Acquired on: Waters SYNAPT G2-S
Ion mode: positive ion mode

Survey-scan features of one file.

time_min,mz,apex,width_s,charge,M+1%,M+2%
8.11,237.056,6.7e2,2,-,-,-
8.11,908.226,4.4e2,2,-,-,-
8.12,313.028,4.6e2,6,-,-,-
8.12,874.230,5.5e2,4,-,-,-
8.12,233.238,4.1e2,5,-,-,-
8.13,265.041,7.0e2,9,-,-,-
8.13,458.457,7.0e2,2,-,-,-
8.13,212.133,3.8e2,4,-,-,-
8.13,136.011,4.8e2,4,-,-,-
8.13,344.267,4.3e2,2,-,-,-
8.14,835.201,5.4e2,7,-,-,-
8.14,161.049,4.2e2,1,-,-,-
8.14,336.991,4.1e2,9,-,-,-
8.15,147.044,3.7e2,8,-,-,-
8.15,250.073,5.9e2,2,-,-,-
8.17,463.087,3.9e2,3,-,-,-
8.18,81.070,4.6e2,13,-,-,-
8.18,133.029,7.7e2,3,-,-,-
8.18,948.239,4.0e2,8,1,66,-
8.18,908.218,6.8e2,6,-,-,-
8.18,284.323,4.3e2,5,-,-,-
8.18,107.015,3.9e2,9,-,-,-
8.19,104.999,5.7e2,6,-,-,-
8.19,298.168,4.5e2,2,-,-,-
8.19,253.026,4.0e2,1,-,-,-
8.19,427.062,5.4e2,2,-,-,-
8.19,949.241,3.7e2,9,-,-,-
8.21,161.049,4.4e2,4,-,-,-
8.21,982.231,5.0e2,4,-,-,-
8.21,486.485,4.2e2,9,-,-,-
8.22,281.144,4.9e2,1,-,-,-
8.22,334.327,4.6e2,5,-,-,-
8.22,233.236,3.7e2,4,-,-,-
8.22,354.156,5.8e2,11,-,-,-
8.22,219.080,5.0e2,3,-,-,-
8.22,981.219,4.1e2,5,-,-,-
8.25,214.247,3.7e2,5,-,-,-
8.26,255.129,4.2e2,5,-,-,-
8.27,908.206,3.7e2,1,-,-,-
8.28,980.235,5.8e2,13,-,-,-
8.28,447.113,5.5e2,1,-,-,-
8.28,262.052,4.0e2,2,-,-,-
8.28,85.028,5.4e2,3,-,-,-
8.28,1022.256,3.9e2,1,-,-,-
8.28,372.300,3.7e2,1,-,-,-
8.29,980.225,5.1e2,4,-,-,-
8.29,233.239,3.6e2,6,-,-,-
8.29,611.158,4.6e2,9,-,-,-
8.29,685.163,3.9e2,2,-,-,-
8.30,948.245,3.8e2,5,-,-,-
8.30,316.238,4.1e2,2,-,-,-
8.30,873.235,5.2e2,3,-,-,-
8.30,875.226,3.7e2,3,1,52,-
8.32,237.050,6.0e2,5,-,-,-
8.32,455.104,4.2e2,4,-,-,-
8.35,761.179,4.9e2,10,-,-,-
8.35,313.026,3.7e2,5,-,-,-
8.35,906.217,5.9e2,4,-,-,-
8.35,612.154,4.0e2,13,1,42,-
8.36,427.065,4.4e2,3,-,-,-
8.36,262.053,4.0e2,2,-,-,-
8.36,429.106,3.6e2,2,-,-,-
8.36,982.225,4.1e2,5,-,-,-
8.38,447.118,4.1e2,2,-,-,-
8.38,686.176,7.8e2,1,-,-,-
8.38,947.240,4.3e2,4,-,-,-
8.38,230.098,3.7e2,3,-,-,-
8.38,610.157,8.2e2,9,-,-,-
8.39,486.482,4.5e2,2,-,-,-
8.39,427.058,4.1e2,3,-,-,-
8.40,341.208,3.7e2,4,-,-,-
8.40,284.322,3.7e2,15,-,-,-
8.41,906.217,7.3e2,6,-,-,-
8.41,305.294,6.0e2,2,-,-,-
8.41,349.105,4.0e2,2,-,-,-
8.41,139.999,4.2e2,3,-,-,-
8.41,1023.257,4.2e2,1,-,-,-
8.41,612.161,4.1e2,1,-,-,-
8.42,237.053,4.8e2,2,-,-,-
8.42,336.083,7.1e2,2,-,-,-
8.43,687.164,4.2e2,8,1,32,-
8.43,265.042,6.0e2,4,-,-,-
8.43,761.175,5.2e2,2,-,-,-
8.43,874.224,3.8e2,5,-,-,-
8.44,427.061,5.0e2,8,-,-,-
8.45,981.231,5.0e2,8,1,87,-
8.45,337.083,4.4e2,6,-,-,-
8.45,288.208,4.3e2,4,-,-,-
8.45,514.508,3.9e2,4,-,-,-
8.45,361.078,3.8e2,5,-,-,-
8.45,354.154,3.7e2,5,-,-,-
8.49,161.049,3.8e2,4,-,-,-
8.52,164.114,7.8e2,8,-,-,-
8.52,834.200,8.1e2,13,-,-,-
8.52,983.236,3.7e2,1,-,-,-
8.53,334.326,6.2e2,9,-,-,-
8.53,298.170,4.7e2,6,-,-,-
8.53,1054.254,3.8e2,4,-,-,-
8.53,349.103,5.5e2,2,-,-,-
8.53,980.230,4.0e2,7,-,-,-
